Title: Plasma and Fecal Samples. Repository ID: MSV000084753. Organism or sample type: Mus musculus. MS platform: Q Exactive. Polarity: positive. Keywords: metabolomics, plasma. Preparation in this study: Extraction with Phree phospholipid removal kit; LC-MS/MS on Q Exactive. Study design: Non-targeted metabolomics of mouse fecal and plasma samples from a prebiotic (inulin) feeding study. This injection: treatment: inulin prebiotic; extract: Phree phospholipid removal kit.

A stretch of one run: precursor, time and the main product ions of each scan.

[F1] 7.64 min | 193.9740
181.0329,8%
171.0379,100%
170.9732,22%
170.9581,20%
169.0224,21%
166.0858,5%
155.9756,7%
154.0252,8%
153.0408,31%
153.0275,87%
152.9945,5%
152.9471,18%
151.0115,8%
148.0756,5%
148.0271,5%
142.9784,10%
141.9704,19%
141.9604,4%
135.0441,41%
130.0168,28%
129.9792,44%
125.9643,8%
112.0065,6%
111.9688,92%
108.9616,23%
107.9604,9%
107.0494,6%
82.9343,5%

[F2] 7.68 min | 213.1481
197.1104,6%
195.1384,55%
179.0990,4%
177.1272,5%
167.1431,46%
153.0909,10%
151.1481,37%
149.1326,55%
145.0430,16%
143.9964,7%
139.0754,47%
135.1169,10%
131.0271,4%
129.0483,16%
125.9864,5%
125.0964,26%
123.1168,10%
121.1015,8%
111.0808,34%
109.1015,100%
107.0860,14%
95.0860,39%
93.0704,7%
88.9531,6%
88.0763,5%
84.9603,17%
83.0861,7%
81.0705,4%

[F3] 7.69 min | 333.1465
310.1325,7%
305.1275,7%
292.1223,5%
287.1165,100%
269.1059,31%
261.1374,7%
243.1269,19%
225.1159,3%

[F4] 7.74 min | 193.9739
181.0325,7%
179.0938,14%
171.0379,91%
170.9730,23%
170.9579,18%
169.0220,17%
166.0861,34%
154.0241,5%
153.0405,34%
153.0272,83%
152.9952,6%
152.9480,14%
151.0628,8%
151.0115,15%
148.0269,5%
142.9783,10%
141.9705,17%
135.0443,39%
130.0167,28%
129.9791,36%
125.9637,6%
111.9686,100%
108.9614,23%
107.9602,6%
102.9486,5%
98.0604,6%
88.9532,5%
82.9337,6%

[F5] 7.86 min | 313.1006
313.1004,100%
296.0985,3%
277.2155,3%
271.9167,1%
266.9111,10%
265.1335,11%
258.0570,1%
257.0503,1%
248.9003,17%
238.9167,3%
235.0864,8%
231.0349,9%
230.8896,2%
220.9054,6%
215.0397,3%
214.0320,15%
213.0243,30%
210.9213,3%
202.8950,1%
192.9109,8%
186.0364,1%
183.0680,6%
182.0599,2%
174.9000,5%
174.0911,2%
124.0217,2%
121.1010,1%
84.9602,3%

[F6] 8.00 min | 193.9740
181.0344,7%
176.0708,4%
171.0378,87%
170.9737,27%
170.9586,12%
169.0228,16%
155.9745,5%
153.0412,29%
153.0279,87%
152.9961,5%
152.9479,18%
152.0715,4%
151.0123,8%
142.9785,8%
141.9710,16%
135.0443,30%
130.0166,22%
129.9790,41%
125.9653,4%
112.0071,6%
111.9687,100%
108.9616,22%
107.9610,5%
98.0607,7%
87.0926,5%
82.9341,7%

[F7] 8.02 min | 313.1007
313.1006,100%
296.0975,2%
277.2181,1%
272.0752,1%
271.9163,2%
266.9111,16%
265.1334,13%
258.0582,2%
248.9004,27%
238.9158,4%
235.0864,7%
231.0348,9%
230.8904,3%
220.9055,8%
215.0404,3%
214.0321,12%
213.0242,26%
210.9218,3%
202.8952,2%
192.9109,13%
183.0682,6%
182.0608,2%
174.9002,7%
124.0213,1%
121.1012,1%
109.1017,1%
102.9707,1%
84.9603,8%

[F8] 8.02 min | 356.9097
289.1755,3%
288.9222,37%
220.9346,82%
90.9772,100%

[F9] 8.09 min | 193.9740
181.0338,6%
171.0378,89%
170.9733,20%
170.9583,18%
169.0227,17%
166.0859,6%
154.0250,6%
153.0409,40%
153.0274,82%
152.9940,5%
152.9482,15%
152.0708,5%
151.0118,16%
148.0277,6%
147.9677,5%
142.9782,6%
141.9702,16%
135.0443,32%
130.0169,32%
129.9790,40%
125.9645,7%
111.9687,100%
108.9612,24%
107.9604,8%
107.0502,5%
98.0604,5%
88.9528,6%
82.9339,6%

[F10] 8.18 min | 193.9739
181.0342,6%
171.0379,88%
170.9740,21%
170.9588,18%
169.0230,17%
156.9579,6%
153.0411,28%
153.0279,78%
152.9949,9%
152.9485,16%
151.0120,9%
148.0280,5%
142.9788,5%
141.9711,16%
135.0443,39%
130.0171,28%
129.9791,35%
125.9642,7%
112.0071,4%
111.9687,100%
108.9613,24%
108.0033,4%
107.9605,5%
107.0501,7%
105.0700,4%
103.0605,5%
98.0610,6%
82.9343,5%

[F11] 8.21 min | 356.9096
313.7159,2%
288.9221,39%
288.8898,2%
220.9346,87%
90.9772,100%

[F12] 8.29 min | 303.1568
303.1569,100%
256.8838,3%
238.8737,2%
220.9345,12%
163.8262,2%
96.0994,2%
90.9772,44%
